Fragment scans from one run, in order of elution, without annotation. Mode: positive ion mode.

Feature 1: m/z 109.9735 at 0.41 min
- 54.933=7
- 55.930=30
- 57.929=11
- 59.925=22
- 66.040=5
- 67.920=4
- 68.949=5
- 70.955=15
- 71.947=14
- 72.935=100
- 73.934=11
- 74.933=6
- 75.946=4
- 80.941=22
- 81.934=100
- 83.928=5
- 85.932=5
- 89.928=18
- 95.023=5
- 95.891=7
- 98.958=15
- 100.954=5

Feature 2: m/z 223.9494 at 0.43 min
- 56.938=52
- 58.059=59
- 68.976=63
- 72.933=33
- 80.945=24
- 84.958=72
- 86.954=31
- 96.935=76
- 97.965=50
- 98.962=49
- 100.930=28
- 108.960=24
- 119.929=36
- 120.941=64
- 122.950=42
- 128.935=40
- 132.903=100
- 138.913=30
- 140.919=28
- 149.901=62
- 155.881=31
- 201.911=26

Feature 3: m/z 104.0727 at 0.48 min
- 56.044=6
- 58.062=100
- 59.061=12
- 60.077=24
- 67.031=4
- 72.936=4
- 77.034=9
- 78.034=3
- 92.049=4
- 93.053=6

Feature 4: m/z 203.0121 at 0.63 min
- 56.937=29
- 58.938=32
- 68.961=35
- 72.935=66
- 77.036=41
- 81.028=54
- 82.993=75
- 84.954=45
- 91.055=39
- 94.995=49
- 98.974=100
- 99.937=44
- 110.972=57
- 114.945=37
- 122.950=66
- 124.902=42
- 126.947=39
- 136.993=42
- 143.008=33
- 145.088=30
- 151.027=34
- 155.021=38

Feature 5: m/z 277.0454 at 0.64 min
- 55.929=11
- 72.936=13
- 77.036=57
- 84.954=10
- 86.950=17
- 94.999=17
- 98.974=24
- 110.974=13
- 113.940=26
- 114.945=35
- 122.997=10
- 126.945=30
- 128.065=13
- 128.961=9
- 129.070=15
- 140.963=8
- 154.075=8
- 171.035=21
- 173.050=35
- 183.038=14
- 201.048=100
- 202.050=9

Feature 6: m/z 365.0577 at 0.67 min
- 70.063=25
- 98.972=42
- 102.998=25
- 110.972=28
- 113.940=49
- 114.997=23
- 126.947=68
- 139.024=24
- 139.947=34
- 140.963=38
- 143.949=32
- 144.999=29
- 156.889=25
- 157.004=32
- 169.002=46
- 169.964=47
- 198.968=32
- 203.055=100
- 209.964=33
- 216.979=37
- 225.973=24
- 267.044=34

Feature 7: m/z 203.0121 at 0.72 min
- 55.930=30
- 56.963=65
- 60.982=24
- 68.963=41
- 72.933=45
- 74.949=38
- 77.037=28
- 78.998=24
- 82.991=47
- 84.956=71
- 94.995=62
- 97.965=26
- 98.976=100
- 106.955=41
- 110.974=73
- 113.945=30
- 114.947=35
- 122.936=63
- 130.059=28
- 131.907=38
- 151.050=28
- 155.024=42

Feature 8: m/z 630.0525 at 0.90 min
- 183.983=7
- 195.983=6
- 199.976=27
- 201.992=36
- 211.978=9
- 217.990=9
- 227.973=11
- 245.982=22
- 253.988=19
- 259.996=6
- 263.993=33
- 271.998=8
- 290.011=8
- 306.006=55
- 307.009=6
- 318.003=55
- 333.025=7
- 335.007=8
- 348.051=31
- 364.009=100
- 365.013=10
- 394.060=17

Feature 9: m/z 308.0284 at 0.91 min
- 56.960=56
- 65.035=31
- 67.051=35
- 74.997=31
- 83.047=100
- 84.001=49
- 93.031=34
- 95.047=29
- 98.000=17
- 98.974=28
- 105.001=28
- 107.004=25
- 108.996=19
- 111.043=58
- 120.993=25
- 123.011=55
- 124.991=91
- 132.995=22
- 148.993=47
- 151.007=35
- 152.985=36
- 167.003=78

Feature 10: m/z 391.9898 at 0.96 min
- 83.046=18
- 113.940=65
- 125.976=22
- 126.949=15
- 137.972=23
- 140.963=100
- 141.970=19
- 149.978=46
- 155.988=22
- 157.964=24
- 165.970=47
- 181.963=25
- 182.972=14
- 183.980=26
- 199.080=22
- 199.976=34
- 200.984=24
- 209.958=18
- 223.975=24
- 227.973=14
- 241.994=16
- 260.000=14

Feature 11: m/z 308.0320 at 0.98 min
- 56.962=19
- 65.035=21
- 67.051=36
- 74.995=32
- 77.036=18
- 83.046=85
- 84.001=48
- 93.031=30
- 95.047=29
- 98.000=19
- 98.972=30
- 107.006=22
- 108.996=19
- 111.043=69
- 120.997=31
- 123.011=61
- 124.991=100
- 132.997=30
- 148.993=44
- 151.007=40
- 152.985=47
- 167.003=85

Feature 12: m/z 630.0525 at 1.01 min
- 183.986=8
- 195.983=8
- 199.976=27
- 201.995=35
- 211.978=11
- 217.990=12
- 227.973=14
- 245.982=26
- 253.988=20
- 263.997=36
- 271.998=11
- 290.004=8
- 306.002=57
- 307.012=8
- 318.007=54
- 319.007=8
- 333.022=14
- 335.011=11
- 348.051=32
- 364.013=100
- 365.009=11
- 394.056=20

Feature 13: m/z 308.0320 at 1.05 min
- 65.036=33
- 74.995=41
- 83.047=100
- 84.001=74
- 93.031=38
- 105.001=33
- 107.006=36
- 111.046=97
- 113.940=53
- 120.993=48
- 123.011=72
- 124.988=97
- 129.014=35
- 139.036=44
- 140.963=34
- 148.993=59
- 151.007=45
- 152.987=64
- 157.970=33
- 167.003=93
- 171.024=38
- 209.875=69

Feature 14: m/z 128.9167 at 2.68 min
- 55.932=90
- 56.960=7
- 57.928=22
- 59.925=13
- 60.983=32
- 70.941=8
- 71.926=86
- 72.935=100
- 74.933=8
- 77.037=8
- 78.043=9
- 81.934=18
- 83.935=12
- 84.945=6
- 85.928=15
- 95.955=11
- 97.955=8
- 98.960=23
- 99.960=8
- 100.954=17
- 101.958=5
- 124.970=11

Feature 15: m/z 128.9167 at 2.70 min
- 55.929=53
- 57.929=24
- 59.928=7
- 60.982=15
- 62.977=5
- 69.935=5
- 70.951=9
- 71.926=100
- 72.935=99
- 73.937=6
- 74.935=7
- 76.026=13
- 76.926=5
- 77.036=7
- 81.934=19
- 83.939=12
- 85.904=31
- 89.038=6
- 97.953=9
- 98.960=27
- 100.952=14
- 102.047=15

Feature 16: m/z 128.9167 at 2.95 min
- 55.933=45
- 57.931=18
- 60.983=13
- 62.980=17
- 70.941=16
- 71.928=75
- 72.933=100
- 76.026=14
- 77.036=37
- 78.940=13
- 79.051=13
- 81.934=43
- 83.935=33
- 85.932=11
- 89.038=21
- 97.953=10
- 98.962=88
- 100.959=22
- 102.028=10
- 124.963=11
- 125.983=19
- 127.049=17

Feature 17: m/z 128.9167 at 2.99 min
- 55.932=12
- 57.931=25
- 59.927=14
- 60.983=17
- 71.923=53
- 72.933=100
- 73.973=7
- 76.028=10
- 77.032=30
- 81.934=33
- 82.937=7
- 83.937=20
- 89.034=13
- 89.934=6
- 95.955=6
- 97.953=9
- 98.960=42
- 100.957=17
- 102.047=9
- 115.052=15
- 124.959=8
- 127.055=18

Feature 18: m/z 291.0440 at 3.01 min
- 65.035=4
- 68.993=4
- 77.036=12
- 79.051=2
- 83.047=2
- 91.051=13
- 93.031=5
- 95.047=4
- 105.030=5
- 111.043=10
- 115.052=10
- 119.047=14
- 123.043=100
- 124.048=7
- 133.066=3
- 137.026=2
- 139.038=47
- 140.041=4
- 143.047=7
- 147.044=15
- 148.045=2
- 161.057=7

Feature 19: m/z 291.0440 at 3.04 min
- 65.035=5
- 67.051=2
- 68.993=5
- 77.036=13
- 83.046=2
- 91.053=14
- 93.029=5
- 95.045=4
- 105.032=5
- 111.043=12
- 115.052=11
- 119.047=14
- 123.043=100
- 124.048=7
- 131.048=2
- 133.066=2
- 137.022=2
- 139.038=52
- 140.041=4
- 143.047=6
- 147.044=16
- 161.060=6

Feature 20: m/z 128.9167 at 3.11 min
- 55.929=72
- 57.931=67
- 59.922=36
- 60.982=50
- 63.018=15
- 71.926=53
- 72.067=16
- 72.933=100
- 76.028=18
- 77.036=54
- 78.046=17
- 80.937=19
- 81.934=50
- 83.935=23
- 97.951=46
- 98.960=63
- 99.944=25
- 100.946=27
- 102.043=21
- 115.054=21
- 124.963=22
- 127.053=42

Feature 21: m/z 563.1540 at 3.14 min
- 146.100=3
- 159.044=7
- 175.039=11
- 185.045=4
- 189.049=4
- 203.046=4
- 204.076=18
- 205.080=6
- 219.066=7
- 233.074=4
- 309.098=4
- 337.119=7
- 351.103=28
- 352.124=8
- 365.118=21
- 366.131=18
- 367.122=5
- 379.124=3
- 401.154=100
- 402.167=20
- 403.169=3
- 436.972=3

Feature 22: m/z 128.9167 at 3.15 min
- 55.930=39
- 57.931=39
- 59.925=30
- 60.983=21
- 62.980=13
- 71.926=53
- 72.935=100
- 74.013=16
- 74.935=11
- 76.030=11
- 77.034=49
- 78.048=40
- 81.934=65
- 83.934=32
- 91.051=15
- 92.055=11
- 98.960=50
- 100.954=19
- 102.043=33
- 115.057=18
- 126.045=10
- 127.055=14

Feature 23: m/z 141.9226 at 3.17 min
- 55.929=3
- 56.935=3
- 57.931=4
- 58.930=3
- 59.927=31
- 60.983=100
- 61.925=5
- 62.979=75
- 67.940=5
- 72.933=6
- 75.020=3
- 76.028=6
- 77.034=9
- 83.926=5
- 89.036=7
- 91.049=5
- 100.952=3
- 102.047=4
- 115.052=19
- 116.055=3
- 127.053=3
- 128.058=7

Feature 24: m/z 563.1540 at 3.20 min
- 113.018=11
- 131.051=14
- 159.041=52
- 167.032=11
- 185.036=36
- 201.039=19
- 203.049=25
- 204.076=37
- 233.074=16
- 320.980=10
- 337.134=29
- 351.107=37
- 352.112=10
- 365.118=47
- 366.127=100
- 367.134=42
- 368.131=13
- 379.136=14
- 393.151=10
- 401.154=81
- 454.133=11
- 457.098=11

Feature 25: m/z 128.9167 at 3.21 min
- 55.932=94
- 57.931=77
- 59.927=20
- 60.982=44
- 71.925=84
- 72.935=92
- 74.013=18
- 75.020=17
- 76.028=28
- 77.036=79
- 78.043=31
- 80.939=18
- 81.934=59
- 83.934=57
- 84.943=20
- 86.936=31
- 95.947=29
- 98.960=100
- 102.049=32
- 115.052=21
- 126.047=27
- 127.058=22

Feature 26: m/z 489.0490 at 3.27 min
- 125.023=21
- 136.053=20
- 137.062=21
- 146.023=33
- 163.039=21
- 174.999=24
- 185.047=24
- 203.028=21
- 205.048=100
- 214.140=22
- 220.978=21
- 229.040=28
- 245.043=24
- 251.980=23
- 257.032=42
- 298.971=26
- 317.999=22
- 327.045=40
- 337.096=24
- 345.761=31
- 389.036=24
- 464.031=20

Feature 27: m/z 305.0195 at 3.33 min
- 65.036=9
- 68.993=7
- 77.036=20
- 89.036=6
- 93.031=7
- 95.047=7
- 105.032=13
- 115.052=9
- 121.027=44
- 123.043=100
- 127.053=6
- 128.063=13
- 129.067=8
- 133.030=7
- 139.055=9
- 147.044=5
- 149.023=48
- 153.018=68
- 157.063=20
- 185.061=18
- 213.055=23
- 231.063=9

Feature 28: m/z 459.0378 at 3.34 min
- 106.066=100
- 123.043=50
- 124.141=49
- 131.046=54
- 135.043=61
- 139.038=43
- 145.031=46
- 149.090=55
- 155.019=44
- 163.044=77
- 174.996=43
- 179.066=65
- 200.993=44
- 219.006=42
- 219.955=69
- 222.255=58
- 258.044=62
- 263.100=48
- 309.894=43
- 312.970=48
- 341.800=50
- 347.826=48

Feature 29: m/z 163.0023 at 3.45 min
- 59.997=3
- 61.004=13
- 62.012=20
- 63.019=48
- 64.022=3
- 77.036=18
- 78.041=2
- 83.928=4
- 84.958=2
- 89.036=100
- 90.039=8
- 91.053=1
- 103.054=1
- 115.052=2
- 117.031=2

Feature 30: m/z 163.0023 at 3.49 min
- 59.995=1
- 61.002=10
- 62.012=26
- 63.019=71
- 64.022=3
- 65.035=1
- 67.934=1
- 77.036=20
- 78.041=2
- 79.053=1
- 83.926=3
- 84.958=3
- 89.036=100
- 90.041=7
- 91.053=1
- 117.031=2

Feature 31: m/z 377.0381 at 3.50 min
- 79.989=22
- 82.975=22
- 89.034=40
- 91.053=20
- 108.996=22
- 117.034=28
- 124.009=24
- 135.041=36
- 136.046=20
- 139.947=20
- 145.029=51
- 163.039=100
- 184.844=37
- 215.058=26
- 266.072=20
- 278.716=22
- 283.068=48
- 293.036=21
- 295.019=26
- 303.074=24
- 307.052=24
- 348.906=25

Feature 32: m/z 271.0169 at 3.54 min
- 65.036=9
- 67.014=9
- 68.993=28
- 77.037=3
- 91.053=50
- 92.057=4
- 93.031=6
- 97.026=5
- 107.046=7
- 115.054=11
- 119.050=33
- 121.024=18
- 131.048=4
- 141.067=7
- 145.029=21
- 153.018=100
- 154.022=5
- 155.049=5
- 163.039=4
- 169.063=4
- 229.046=6
- 243.061=5

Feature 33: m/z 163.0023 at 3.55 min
- 51.018=1
- 59.997=2
- 61.004=8
- 62.012=22
- 63.019=71
- 64.022=3
- 67.930=2
- 77.036=18
- 78.041=2
- 79.053=1
- 83.928=6
- 84.956=4
- 89.036=100
- 90.041=7
- 91.045=1
- 115.054=1
- 117.036=2
- 135.036=1

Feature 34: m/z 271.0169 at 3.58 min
- 65.035=8
- 67.014=9
- 68.993=20
- 91.053=48
- 92.055=4
- 93.031=4
- 97.026=3
- 111.007=3
- 115.052=8
- 117.031=2
- 119.050=32
- 120.052=3
- 121.027=16
- 141.070=5
- 145.029=19
- 153.018=100
- 154.024=6
- 155.049=3
- 163.039=5
- 169.066=3
- 197.062=2
- 243.067=3

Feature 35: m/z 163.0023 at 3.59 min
- 59.997=1
- 61.004=10
- 62.012=25
- 63.019=75
- 64.022=3
- 67.932=3
- 77.036=20
- 78.039=3
- 79.051=1
- 83.928=5
- 84.958=4
- 89.036=100
- 90.041=6
- 91.051=1
- 117.031=2
- 134.068=1

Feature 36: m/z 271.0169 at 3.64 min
- 65.035=9
- 67.014=8
- 68.993=18
- 91.053=42
- 92.055=3
- 93.031=4
- 97.028=3
- 111.007=3
- 115.052=7
- 117.031=2
- 119.047=27
- 121.027=15
- 131.048=3
- 141.067=4
- 145.029=18
- 153.018=100
- 154.022=6
- 155.049=3
- 163.039=4
- 169.061=2
- 225.054=2
- 243.067=3

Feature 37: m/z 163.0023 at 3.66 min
- 59.997=2
- 61.004=9
- 62.012=22
- 63.019=71
- 64.022=5
- 65.035=1
- 67.932=3
- 77.037=15
- 78.039=1
- 79.047=2
- 83.926=6
- 84.958=5
- 89.036=100
- 90.041=8
- 91.049=2
- 117.034=2
- 152.075=1

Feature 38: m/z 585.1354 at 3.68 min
- 123.034=33
- 135.024=64
- 163.039=85
- 164.044=28
- 177.059=30
- 181.050=34
- 207.101=47
- 249.957=41
- 275.097=28
- 287.106=34
- 326.971=36
- 334.970=28
- 337.107=74
- 365.110=55
- 388.935=33
- 406.239=28
- 424.248=43
- 433.246=38
- 439.143=100
- 440.138=45
- 471.207=41
- 554.263=66

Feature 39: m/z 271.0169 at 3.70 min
- 65.035=6
- 67.014=6
- 68.993=16
- 91.051=44
- 93.029=4
- 97.026=4
- 111.007=3
- 115.054=8
- 117.031=3
- 119.047=33
- 120.052=3
- 121.027=15
- 131.051=3
- 141.067=5
- 145.029=21
- 153.018=100
- 154.022=6
- 155.047=4
- 163.039=5
- 169.061=3
- 197.059=3
- 243.064=4

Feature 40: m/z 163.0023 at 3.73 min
- 59.995=1
- 61.004=10
- 62.010=23
- 63.019=65
- 64.024=4
- 67.934=3
- 77.036=17
- 78.039=2
- 79.051=1
- 83.928=8
- 84.960=6
- 89.036=100
- 90.039=7
- 91.053=1
- 117.036=2
- 139.050=2

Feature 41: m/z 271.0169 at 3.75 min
- 65.035=7
- 67.014=7
- 68.993=16
- 89.036=3
- 91.053=43
- 92.055=3
- 93.031=4
- 97.028=3
- 111.009=3
- 115.052=8
- 117.034=3
- 119.047=29
- 120.052=3
- 121.027=15
- 131.048=3
- 141.067=6
- 145.029=20
- 153.018=100
- 154.024=6
- 155.049=6
- 163.037=4
- 243.061=4

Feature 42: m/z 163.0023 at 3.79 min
- 59.995=3
- 61.002=13
- 62.012=25
- 63.019=45
- 64.024=3
- 67.932=5
- 77.036=22
- 78.039=2
- 79.049=2
- 83.926=12
- 84.956=8
- 86.010=2
- 89.036=100
- 90.039=8
- 91.051=2
- 101.935=2
- 107.048=2
- 115.050=2
- 117.031=3

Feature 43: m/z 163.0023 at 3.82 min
- 59.997=3
- 61.002=15
- 62.012=21
- 63.019=53
- 64.022=4
- 67.932=4
- 77.036=21
- 78.041=4
- 79.051=1
- 81.934=1
- 83.926=10
- 84.958=10
- 87.018=1
- 89.036=100
- 90.039=8
- 91.053=2
- 115.054=1
- 117.029=4
- 139.055=2

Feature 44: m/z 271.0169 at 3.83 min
- 65.036=10
- 67.014=11
- 68.993=23
- 77.036=5
- 83.005=9
- 91.051=53
- 93.031=7
- 115.052=13
- 117.029=7
- 119.047=36
- 121.029=15
- 128.063=7
- 141.067=8
- 145.026=21
- 153.018=100
- 154.024=8
- 155.044=6
- 163.037=6
- 169.063=6
- 184.050=10
- 197.056=8
- 243.055=10

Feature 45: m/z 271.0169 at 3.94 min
- 65.035=9
- 67.014=10
- 68.993=23
- 77.036=4
- 91.053=55
- 92.055=4
- 93.031=5
- 111.005=5
- 115.052=11
- 117.031=4
- 119.047=37
- 121.029=17
- 131.048=4
- 141.065=7
- 145.029=26
- 153.018=100
- 154.024=8
- 155.047=3
- 163.039=6
- 169.066=4
- 229.046=4
- 243.071=4

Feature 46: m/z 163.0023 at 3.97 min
- 59.995=6
- 61.002=14
- 62.010=27
- 63.019=54
- 64.021=2
- 67.932=6
- 77.036=22
- 78.039=3
- 79.053=2
- 83.928=19
- 84.958=17
- 89.036=100
- 90.041=11
- 91.053=5
- 103.054=4
- 115.052=2
- 117.034=3
- 137.158=1
- 139.053=3

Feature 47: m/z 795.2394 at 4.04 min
- 123.043=11
- 139.038=100
- 163.039=33
- 177.162=14
- 259.060=28
- 259.172=26
- 273.075=12
- 283.057=33
- 287.050=24
- 299.056=10
- 301.069=79
- 302.071=11
- 343.190=35
- 344.195=11
- 421.094=24
- 435.216=15
- 445.205=15
- 463.212=20
- 473.190=16
- 475.217=11
- 487.204=12
- 505.219=11

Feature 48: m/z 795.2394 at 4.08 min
- 123.043=13
- 139.038=100
- 163.042=33
- 177.165=16
- 259.060=37
- 259.172=31
- 271.064=12
- 283.061=36
- 287.057=26
- 301.069=76
- 302.071=14
- 315.196=13
- 343.190=63
- 344.195=14
- 421.090=19
- 435.212=17
- 445.200=14
- 463.212=20
- 473.190=14
- 475.208=15
- 491.200=12
- 505.228=20

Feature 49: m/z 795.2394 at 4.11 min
- 123.043=14
- 139.038=100
- 163.039=36
- 177.160=15
- 259.060=34
- 259.169=39
- 271.054=21
- 283.064=34
- 287.057=28
- 301.069=88
- 301.183=15
- 343.194=61
- 344.195=15
- 421.085=25
- 435.216=26
- 445.205=19
- 463.216=25
- 473.199=17
- 475.208=14
- 491.209=13
- 505.224=18
- 625.241=14

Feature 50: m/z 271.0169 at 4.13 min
- 65.035=7
- 67.014=6
- 68.993=14
- 91.053=44
- 92.055=3
- 93.031=4
- 97.028=3
- 111.005=2
- 115.054=8
- 119.047=29
- 120.054=2
- 121.027=14
- 131.051=2
- 141.065=5
- 145.029=17
- 153.018=100
- 154.022=5
- 155.047=4
- 163.039=5
- 169.061=3
- 197.059=3
- 243.064=3

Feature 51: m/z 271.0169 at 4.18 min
- 65.035=7
- 67.014=9
- 68.993=18
- 91.053=46
- 92.057=3
- 93.031=5
- 111.005=3
- 115.052=9
- 119.047=33
- 120.052=4
- 121.029=16
- 123.038=3
- 131.053=4
- 141.070=5
- 145.029=23
- 153.018=100
- 154.022=8
- 155.047=4
- 163.039=5
- 169.063=4
- 229.053=3
- 243.064=5

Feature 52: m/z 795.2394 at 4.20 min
- 123.043=19
- 139.041=100
- 163.039=40
- 177.165=19
- 259.060=35
- 259.166=47
- 271.064=25
- 283.064=35
- 287.050=25
- 301.069=74
- 301.183=16
- 302.071=16
- 343.190=74
- 344.195=19
- 421.094=27
- 435.216=19
- 445.209=19
- 463.216=21
- 473.203=16
- 491.209=24
- 505.219=22
- 625.236=15

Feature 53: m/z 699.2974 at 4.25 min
- 161.063=7
- 163.039=3
- 165.025=5
- 170.097=3
- 185.039=3
- 227.831=3
- 247.058=5
- 275.060=4
- 289.068=4
- 347.097=7
- 349.101=3
- 365.099=8
- 421.132=5
- 439.718=4
- 505.095=4
- 537.301=100
- 538.302=34
- 539.318=33
- 540.307=5
- 557.273=3
- 565.850=3
- 587.823=4

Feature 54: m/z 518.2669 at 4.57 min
- 60.077=4
- 67.053=2
- 71.070=4
- 79.053=1
- 81.068=1
- 86.093=38
- 87.099=1
- 93.067=1
- 98.983=2
- 104.105=40
- 105.108=3
- 123.043=2
- 124.998=26
- 144.148=1
- 151.043=1
- 161.060=2
- 166.071=5
- 184.075=100
- 185.078=7
- 197.113=1
- 297.106=1
- 438.020=1

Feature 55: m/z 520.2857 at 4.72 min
- 60.076=2
- 71.070=2
- 86.093=32
- 87.097=2
- 95.085=1
- 98.983=2
- 104.105=30
- 105.108=2
- 125.000=21
- 166.063=3
- 184.075=100
- 185.078=5

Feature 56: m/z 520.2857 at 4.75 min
- 60.077=1
- 71.070=2
- 81.068=1
- 86.093=31
- 87.097=2
- 95.083=1
- 98.983=2
- 104.105=39
- 105.110=2
- 125.000=20
- 166.065=4
- 184.075=100
- 185.075=4

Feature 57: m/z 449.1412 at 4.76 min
- 119.085=36
- 145.024=27
- 153.018=32
- 156.044=36
- 163.034=35
- 187.953=48
- 201.063=23
- 216.961=44
- 217.966=62
- 233.962=46
- 259.762=23
- 264.798=26
- 271.135=100
- 272.069=49
- 287.061=68
- 300.069=34
- 303.976=31
- 311.073=25
- 313.061=23
- 329.065=37
- 330.068=26
- 342.008=22

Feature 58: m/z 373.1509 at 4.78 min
- 69.034=51
- 105.064=38
- 119.088=41
- 131.081=75
- 133.063=44
- 133.983=40
- 140.975=69
- 150.990=44
- 157.045=76
- 160.000=62
- 161.005=38
- 163.003=57
- 174.985=42
- 185.131=47
- 234.012=42
- 241.870=80
- 245.062=72
- 249.838=47
- 274.165=44
- 287.071=64
- 315.193=60
- 319.062=100

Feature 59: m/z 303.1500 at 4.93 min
- 63.021=43
- 72.933=76
- 77.034=41
- 84.956=39
- 91.049=43
- 109.009=30
- 115.057=30
- 118.967=43
- 121.024=55
- 123.040=63
- 128.058=37
- 128.872=100
- 129.901=30
- 131.048=36
- 132.992=39
- 142.073=31
- 153.020=38
- 156.080=30
- 165.075=35
- 187.073=57
- 229.049=35
- 274.043=38

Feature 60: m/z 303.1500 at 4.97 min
- 77.036=100
- 79.053=75
- 81.031=35
- 84.958=28
- 91.051=36
- 105.074=49
- 109.030=54
- 113.868=30
- 115.054=28
- 123.047=67
- 126.876=28
- 128.058=53
- 128.875=63
- 141.065=31
- 142.073=25
- 147.046=38
- 147.986=41
- 153.018=47
- 158.953=47
- 169.066=45
- 172.856=25
- 299.056=43

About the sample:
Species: Tasmannia piperita
Acquired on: Xevo G2 XS Tof
Preparation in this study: Plant extract analysed by UPLC-QTOF (Xevo G2 XS) in data-dependent acquisition mode.
Material: plant extract
Title: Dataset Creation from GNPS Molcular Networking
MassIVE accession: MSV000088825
